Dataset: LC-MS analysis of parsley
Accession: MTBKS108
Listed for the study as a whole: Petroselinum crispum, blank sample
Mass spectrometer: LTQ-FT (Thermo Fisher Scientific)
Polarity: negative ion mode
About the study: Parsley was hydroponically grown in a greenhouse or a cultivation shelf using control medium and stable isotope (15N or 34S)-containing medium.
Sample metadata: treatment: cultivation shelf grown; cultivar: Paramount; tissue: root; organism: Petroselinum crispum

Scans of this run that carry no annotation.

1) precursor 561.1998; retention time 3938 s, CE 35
m/e: 314.0898; 315.1321; 381.7078; 387.2107; 408.0081; 439.4877; 440.6598; 443.2708; 473.3497; 480.4315; 501.3500; 513.4489; 517.6002; 543.3544
Intensity: 78; 80; 76; 129; 59; 263; 160; 319; 51; 60; 1000; 98; 99; 299

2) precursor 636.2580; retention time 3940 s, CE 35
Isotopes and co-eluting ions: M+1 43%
m/e: 306.1595; 315.2889; 560.3606; 592.1470; 604.2260; 618.0593
Intensity: 181; 1000; 117; 67; 425; 112

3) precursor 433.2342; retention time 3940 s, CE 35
m/e: 148.9872; 218.1146; 243.2587; 246.0154; 261.1715; 271.3046; 306.1973; 328.3219; 357.2312; 370.3052; 371.3478; 387.2799; 388.2373; 389.3412
Intensity: 126; 198; 252; 118; 1000; 163; 114; 108; 519; 179; 324; 500; 152; 383

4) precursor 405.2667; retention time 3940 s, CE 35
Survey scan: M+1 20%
m/e: 259.2136; 341.3331; 343.3504; 359.2443; 361.1545; 368.9818; 377.2207; 387.4101
Intensity: 31; 213; 34; 1000; 140; 36; 32; 151

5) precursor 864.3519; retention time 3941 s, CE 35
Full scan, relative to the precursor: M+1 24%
m/e: 279.2043; 306.1584; 322.9769; 341.2164; 375.1970; 442.1442; 481.0964; 486.0722; 504.2664; 538.1842; 686.0394; 812.2523; 830.4026; 846.3900
Intensity: 41; 42; 37; 40; 296; 40; 70; 97; 1000; 128; 39; 121; 209; 252

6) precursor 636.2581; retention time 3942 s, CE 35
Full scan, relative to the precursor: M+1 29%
m/e: 288.2910; 306.0776; 315.2095; 560.3659; 592.3098; 604.3868; 618.4793
Intensity: 31; 175; 1000; 78; 106; 177; 113

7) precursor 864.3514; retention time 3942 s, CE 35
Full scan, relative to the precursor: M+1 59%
m/e: 254.0999; 323.2375; 341.2347; 375.2508; 470.1908; 486.1564; 504.2889; 538.1864; 709.1723; 735.3171; 774.0362; 812.4572; 830.2757; 846.3428
Intensity: 47; 55; 68; 344; 77; 416; 1000; 118; 53; 83; 40; 144; 220; 189

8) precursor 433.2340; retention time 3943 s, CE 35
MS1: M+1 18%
m/e: 218.1636; 233.1927; 243.2620; 247.1933; 261.1862; 271.1899; 288.3570; 328.3037; 339.3398; 357.3045; 371.3747; 387.2295; 388.3525; 389.3896
Intensity: 184; 315; 140; 134; 1000; 124; 121; 168; 193; 537; 419; 202; 188; 401

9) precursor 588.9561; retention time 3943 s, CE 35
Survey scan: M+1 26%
m/e: 281.1274; 331.0430; 442.0955; 481.1007; 543.2814; 571.2333
Intensity: 50; 76; 31; 1000; 37; 80

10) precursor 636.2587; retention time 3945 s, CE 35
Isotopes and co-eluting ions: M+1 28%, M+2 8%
m/e: 254.0147; 306.1483; 315.2164; 316.2573; 517.2455; 559.2935; 561.4371; 575.4302; 577.1133; 593.3489; 604.8591; 605.5550; 618.4625; 619.4030
Intensity: 58; 171; 1000; 827; 83; 103; 52; 104; 51; 215; 152; 121; 97; 442

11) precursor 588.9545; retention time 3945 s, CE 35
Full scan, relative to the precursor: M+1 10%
m/e: 427.2646; 481.0490
Intensity: 39; 1000

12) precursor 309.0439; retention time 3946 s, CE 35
m/e: 229.0938
Intensity: 1000

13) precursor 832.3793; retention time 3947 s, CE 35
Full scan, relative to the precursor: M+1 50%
m/e: 256.0936; 325.2243; 343.1891; 359.3755; 385.4429; 410.4228; 436.2763; 454.3574; 472.2620; 506.3043; 703.4772; 798.4348; 814.4774
Intensity: 68; 60; 120; 94; 60; 42; 34; 383; 1000; 145; 69; 48; 257

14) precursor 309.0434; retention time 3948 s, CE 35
m/e: 229.0785
Intensity: 1000

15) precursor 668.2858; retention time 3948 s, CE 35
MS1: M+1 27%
m/e: 254.2137; 272.2148; 288.1815; 306.1283; 315.3479; 329.3704; 538.9701; 600.2280; 618.5051; 632.2556; 636.2401; 643.3117; 649.6989; 650.4301
Intensity: 54; 34; 50; 1000; 156; 53; 64; 43; 57; 41; 372; 36; 38; 101

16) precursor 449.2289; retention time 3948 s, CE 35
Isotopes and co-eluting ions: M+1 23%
m/e: 135.0836; 159.9756; 161.0280; 245.1709; 246.1683; 271.2928; 321.2361; 322.2060; 356.4066; 372.4599; 374.3693; 388.1848; 418.2821; 432.2760
Intensity: 157; 440; 324; 984; 1000; 154; 190; 389; 211; 211; 167; 258; 242; 189

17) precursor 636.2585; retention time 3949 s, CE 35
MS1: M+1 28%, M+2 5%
m/e: 272.1459; 306.0979; 307.0723; 315.2593; 316.2693; 320.3824; 379.1279; 383.2772; 438.3625; 559.2877; 560.6545; 593.3400; 605.3011; 619.3374
Intensity: 38; 135; 138; 797; 1000; 38; 38; 58; 60; 129; 35; 578; 172; 421

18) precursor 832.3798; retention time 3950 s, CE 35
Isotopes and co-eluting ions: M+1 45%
m/e: 256.1930; 325.0969; 343.1718; 359.3954; 428.3423; 436.1498; 454.2762; 472.3183; 506.1265; 703.4575; 814.1573; 815.0309
Intensity: 93; 107; 161; 44; 48; 46; 272; 1000; 120; 69; 146; 50

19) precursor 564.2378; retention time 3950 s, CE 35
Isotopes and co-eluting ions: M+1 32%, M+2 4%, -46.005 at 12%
m/e: 210.1710; 254.2121; 255.0791; 269.1127; 270.2645; 271.3290; 272.2378; 273.2613; 292.1570; 306.1973; 307.0883; 469.4358; 547.2685; 555.7940
Intensity: 221; 887; 469; 246; 199; 218; 1000; 674; 268; 237; 410; 566; 951; 165

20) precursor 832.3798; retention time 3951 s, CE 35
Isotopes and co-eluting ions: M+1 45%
m/e: 256.1769; 325.1686; 343.1816; 344.0623; 359.3344; 436.3360; 454.3024; 472.2309; 473.3281; 506.2779; 507.4278; 703.1954; 814.2805; 815.3526
Intensity: 80; 129; 231; 52; 55; 40; 384; 1000; 182; 125; 43; 48; 174; 58

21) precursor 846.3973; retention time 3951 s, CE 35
m/e: 274.1525; 325.2483; 343.1168; 367.1336; 454.3228; 472.3645; 488.2036; 506.1997; 588.3875; 716.7928; 753.7134; 800.0794; 801.4118; 828.4124
Intensity: 47; 68; 184; 48; 270; 1000; 100; 210; 41; 69; 38; 52; 42; 103

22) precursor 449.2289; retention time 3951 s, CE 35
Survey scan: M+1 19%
m/e: 133.9983; 160.0314; 160.9985; 202.0178; 245.0945; 246.0658; 321.0813; 322.1691; 356.2943; 373.2547; 374.4081; 388.4051; 414.1276; 418.1862
Intensity: 271; 475; 357; 143; 904; 1000; 426; 370; 144; 205; 164; 501; 179; 149

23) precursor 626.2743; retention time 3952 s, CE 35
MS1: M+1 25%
m/e: 254.2600; 272.1933; 353.3494; 480.9063; 497.2741; 563.1718; 593.3088; 607.9235
Intensity: 87; 282; 1000; 38; 31; 179; 32; 139

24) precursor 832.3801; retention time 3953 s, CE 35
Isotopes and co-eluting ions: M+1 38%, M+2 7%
m/e: 256.1644; 325.2109; 343.1016; 344.3260; 359.3473; 360.2632; 454.2437; 455.1981; 472.2830; 473.3632; 506.2825; 507.2501; 814.3860; 815.4199
Intensity: 112; 119; 252; 64; 39; 40; 251; 172; 1000; 345; 240; 53; 158; 221

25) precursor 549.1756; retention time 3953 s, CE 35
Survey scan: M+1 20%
m/e: 162.0971; 177.0330; 193.1243; 223.2528; 306.2440; 371.2220; 420.3663; 431.2631; 435.3515; 447.7107; 505.1243; 513.4684; 529.9147; 531.2770
Intensity: 370; 366; 1000; 210; 179; 275; 139; 209; 240; 116; 220; 263; 193; 731

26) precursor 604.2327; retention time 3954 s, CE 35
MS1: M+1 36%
m/e: 260.2400; 269.1253; 490.4397; 508.2092; 526.2948; 542.3572; 558.2919; 560.3318; 563.0993; 586.2514
Intensity: 38; 125; 42; 87; 348; 41; 36; 1000; 71; 99

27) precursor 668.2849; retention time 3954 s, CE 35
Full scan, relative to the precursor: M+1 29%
m/e: 254.1216; 273.1366; 306.0939; 307.1923; 315.2718; 316.3463; 614.6424; 624.8531; 625.5844; 636.3916; 637.3127; 651.2866
Intensity: 87; 31; 1000; 433; 98; 99; 31; 115; 33; 50; 496; 107

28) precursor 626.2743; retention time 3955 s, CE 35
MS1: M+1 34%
m/e: 254.2043; 272.2050; 353.3396; 563.2720; 608.0081
Intensity: 65; 234; 1000; 79; 109

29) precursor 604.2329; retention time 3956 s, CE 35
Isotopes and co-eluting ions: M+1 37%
m/e: 260.1721; 269.1232; 473.3143; 508.3784; 526.3793; 560.2864; 586.3442
Intensity: 34; 67; 45; 90; 373; 1000; 43

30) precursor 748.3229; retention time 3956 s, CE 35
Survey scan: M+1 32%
m/e: 238.1217; 256.1262; 325.1808; 436.3361; 444.1437; 454.1718; 470.2574; 472.3835; 488.2755; 506.2946; 670.3627; 704.4650; 712.1215; 730.2878
Intensity: 60; 196; 96; 134; 79; 278; 174; 44; 760; 1000; 48; 401; 52; 163

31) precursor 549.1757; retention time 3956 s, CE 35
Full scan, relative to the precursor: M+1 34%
m/e: 162.1292; 177.0999; 193.0482; 307.1574; 371.1560; 391.2936; 429.3725; 431.2283; 435.4329; 466.9014; 503.2603; 504.7120; 530.2526; 531.3389
Intensity: 212; 343; 1000; 71; 107; 88; 60; 307; 152; 89; 198; 129; 74; 427

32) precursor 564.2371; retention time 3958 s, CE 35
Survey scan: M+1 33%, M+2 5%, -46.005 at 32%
m/e: 179.2252; 254.1720; 269.1586; 270.1943; 272.1860; 288.1014; 306.1690; 391.2654; 432.2852; 498.8129; 512.3902; 520.2170; 528.0787; 546.2094
Intensity: 65; 437; 607; 1000; 287; 102; 630; 65; 243; 62; 122; 72; 78; 320

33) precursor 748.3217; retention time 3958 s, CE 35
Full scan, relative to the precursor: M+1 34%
m/e: 238.0808; 256.1081; 326.3115; 454.2955; 455.3057; 470.2608; 488.2396; 489.3014; 506.2332; 507.3056; 653.4128; 703.5661; 705.4867; 731.1725
Intensity: 86; 237; 62; 241; 79; 90; 497; 564; 848; 1000; 82; 85; 338; 217

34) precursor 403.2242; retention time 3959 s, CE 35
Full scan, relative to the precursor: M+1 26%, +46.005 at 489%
m/e: 257.2354; 276.2868; 339.3002; 357.1576; 359.2389; 385.0717
Intensity: 34; 31; 53; 76; 1000; 31

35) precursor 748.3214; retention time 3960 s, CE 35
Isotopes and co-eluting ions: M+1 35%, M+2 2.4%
m/e: 256.1617; 257.2277; 326.3237; 437.2539; 454.2092; 455.3732; 470.1307; 471.1967; 488.2308; 489.3142; 506.2582; 507.2252; 705.4292; 731.3942
Intensity: 179; 104; 73; 104; 177; 180; 182; 153; 602; 812; 1000; 928; 398; 188

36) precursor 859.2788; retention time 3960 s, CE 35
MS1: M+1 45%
m/e: 727.2192
Intensity: 1000

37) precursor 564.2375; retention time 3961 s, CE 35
m/e: 235.8934; 254.1011; 269.0760; 270.0979; 272.1887; 306.1961; 347.2478; 432.2346; 444.0381; 469.4131; 486.4549; 520.3040; 541.8914; 546.4839
Intensity: 61; 371; 763; 902; 474; 1000; 71; 83; 148; 72; 105; 208; 83; 223

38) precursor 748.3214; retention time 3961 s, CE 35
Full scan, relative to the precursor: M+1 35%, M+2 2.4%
m/e: 256.0731; 436.3306; 454.3412; 456.4280; 471.3101; 472.2961; 488.2179; 489.2006; 490.3205; 506.5196; 507.3470; 508.3691; 706.3289; 732.3526
Intensity: 236; 123; 179; 143; 105; 107; 140; 379; 684; 370; 513; 1000; 441; 195

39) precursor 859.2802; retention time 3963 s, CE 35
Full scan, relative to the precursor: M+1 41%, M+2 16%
m/e: 727.2512
Intensity: 1000

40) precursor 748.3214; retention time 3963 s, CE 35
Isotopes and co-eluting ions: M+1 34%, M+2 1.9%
m/e: 256.1796; 257.1506; 454.2678; 455.4260; 456.3879; 472.3340; 488.3755; 489.2389; 490.2601; 506.3120; 507.2572; 508.3199; 706.5103; 732.4565
Intensity: 203; 83; 206; 111; 88; 107; 236; 516; 650; 285; 587; 1000; 311; 249

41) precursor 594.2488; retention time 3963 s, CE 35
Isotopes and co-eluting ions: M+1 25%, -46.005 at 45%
m/e: 254.1107; 272.1671; 300.0872; 321.2921; 416.4216; 444.4409; 484.2602; 518.3514; 534.3270; 544.4561; 550.3174; 562.2498; 575.7020; 576.4713
Intensity: 199; 297; 69; 380; 213; 68; 71; 1000; 64; 122; 570; 455; 111; 472

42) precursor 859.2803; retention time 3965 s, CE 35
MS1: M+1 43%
m/e: 727.2715; 728.2957
Intensity: 1000; 496

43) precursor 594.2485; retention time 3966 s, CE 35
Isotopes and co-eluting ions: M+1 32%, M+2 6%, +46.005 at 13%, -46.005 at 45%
m/e: 179.0282; 254.0216; 272.0849; 300.0257; 306.2650; 321.2794; 416.2914; 465.3412; 484.3824; 518.3093; 544.2275; 550.1648; 562.1085; 576.3427
Intensity: 67; 160; 589; 78; 81; 544; 396; 106; 80; 1000; 140; 716; 442; 685

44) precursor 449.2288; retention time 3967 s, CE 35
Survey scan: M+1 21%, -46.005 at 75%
m/e: 133.9554; 160.1117; 201.1411; 245.1847; 270.2679; 277.2352; 290.3126; 321.1326; 371.1414; 372.4306; 373.4028; 387.3590; 405.2749; 431.1093
Intensity: 183; 434; 84; 1000; 90; 112; 85; 342; 191; 90; 115; 145; 125; 239

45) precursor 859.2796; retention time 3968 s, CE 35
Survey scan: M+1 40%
m/e: 727.3063; 728.3306
Intensity: 1000; 290

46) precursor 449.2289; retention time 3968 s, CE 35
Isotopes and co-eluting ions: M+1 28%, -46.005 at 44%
m/e: 134.0040; 160.0993; 245.1137; 270.2448; 303.1993; 321.2551; 345.3149; 355.3831; 371.2549; 372.3214; 373.3218; 387.2465; 405.2260; 417.2513
Intensity: 265; 592; 1000; 145; 99; 423; 95; 115; 147; 238; 127; 166; 171; 136

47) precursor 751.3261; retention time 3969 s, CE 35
m/e: 238.1302; 256.2146; 257.2658; 472.3716; 473.3140; 489.3934; 490.3439; 491.3214; 506.2559; 507.3004; 508.2041; 509.3525; 705.0594; 707.4039
Intensity: 154; 227; 147; 226; 255; 225; 672; 419; 209; 253; 1000; 669; 156; 370

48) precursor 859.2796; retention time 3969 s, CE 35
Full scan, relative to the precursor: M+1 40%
m/e: 727.3550; 728.3175; 729.3486
Intensity: 132; 1000; 475

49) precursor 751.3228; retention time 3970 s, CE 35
m/e: 256.2480; 257.0184; 326.2195; 455.2664; 456.5350; 472.2673; 490.1691; 491.2684; 506.5043; 507.3516; 508.3018; 509.3315; 707.5037; 733.3773
Intensity: 169; 219; 156; 342; 207; 352; 588; 875; 336; 281; 1000; 812; 764; 402

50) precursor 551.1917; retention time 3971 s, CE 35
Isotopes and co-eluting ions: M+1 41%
m/e: 193.0296; 195.1557; 353.3672; 409.1798; 443.0202; 459.3901; 475.5110; 503.2735; 507.3439; 519.1913; 533.2006
Intensity: 411; 31; 31; 118; 34; 94; 30; 1000; 35; 70; 382

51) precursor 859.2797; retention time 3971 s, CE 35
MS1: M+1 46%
m/e: 728.1889; 729.2691
Intensity: 1000; 238

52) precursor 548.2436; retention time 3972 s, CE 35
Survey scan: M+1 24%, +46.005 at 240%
m/e: 167.0534; 210.1392; 254.1111; 272.1761; 306.1559; 393.2538; 419.3721; 425.9011; 428.3120; 486.3987; 501.5215; 503.9905; 529.3368; 530.3227
Intensity: 177; 176; 210; 374; 420; 212; 182; 151; 136; 157; 138; 168; 129; 1000

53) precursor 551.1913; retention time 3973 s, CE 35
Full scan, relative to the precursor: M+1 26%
m/e: 193.1118; 297.2792; 353.3177; 355.2363; 395.2386; 409.2651; 443.1016; 459.3301; 471.5569; 503.2368; 507.1838; 515.3453; 533.2502
Intensity: 289; 37; 35; 37; 40; 77; 50; 86; 47; 1000; 42; 58; 340

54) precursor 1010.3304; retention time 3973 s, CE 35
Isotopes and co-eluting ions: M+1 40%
m/e: 535.9454; 639.3196; 715.9490; 734.3016; 750.3812; 768.2506; 881.1501; 949.3750; 966.4326; 992.5496
Intensity: 33; 126; 32; 90; 136; 1000; 94; 32; 44; 64

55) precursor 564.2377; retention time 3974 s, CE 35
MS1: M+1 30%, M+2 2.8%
m/e: 253.1753; 269.1700; 270.1833; 306.0074; 307.1828; 469.4481; 487.4897; 503.4321; 519.2569; 521.2159; 527.6951; 535.9593; 547.2234; 556.2143
Intensity: 161; 312; 266; 410; 262; 794; 974; 294; 173; 1000; 113; 142; 179; 233

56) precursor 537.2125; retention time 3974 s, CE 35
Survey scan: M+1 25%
m/e: 160.9036; 179.0085; 193.0113; 207.1968; 217.7913; 328.2736; 329.2938; 343.3115; 441.3362; 491.4088; 493.5779; 495.5003; 519.6028; 522.4116
Intensity: 688; 547; 843; 367; 142; 172; 1000; 611; 124; 872; 117; 389; 243; 837

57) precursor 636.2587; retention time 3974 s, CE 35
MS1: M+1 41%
m/e: 526.4671; 560.4387; 586.4023; 592.3775; 604.2412; 618.1498
Intensity: 35; 262; 96; 75; 1000; 90

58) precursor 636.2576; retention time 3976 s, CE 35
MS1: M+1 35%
m/e: 526.2057; 560.4091; 586.3588; 592.4807; 604.2438; 618.2321
Intensity: 35; 290; 74; 65; 1000; 76

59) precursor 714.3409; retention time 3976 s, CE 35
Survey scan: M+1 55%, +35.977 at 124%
m/e: 254.1137; 272.2110; 288.0253; 304.0562; 305.1301; 306.1358; 438.4075; 441.3513; 652.7072; 670.5716; 675.9349; 683.0184; 695.5303; 696.4789
Intensity: 349; 437; 206; 103; 71; 1000; 166; 735; 71; 103; 129; 82; 84; 260

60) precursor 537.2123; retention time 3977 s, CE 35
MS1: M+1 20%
m/e: 160.9542; 175.0204; 179.1695; 191.0527; 193.0660; 329.0653; 407.2261; 449.3336; 450.2687; 463.0616; 491.3804; 495.4981; 503.4791; 522.2565
Intensity: 295; 286; 282; 317; 667; 455; 264; 415; 438; 582; 710; 314; 1000; 596
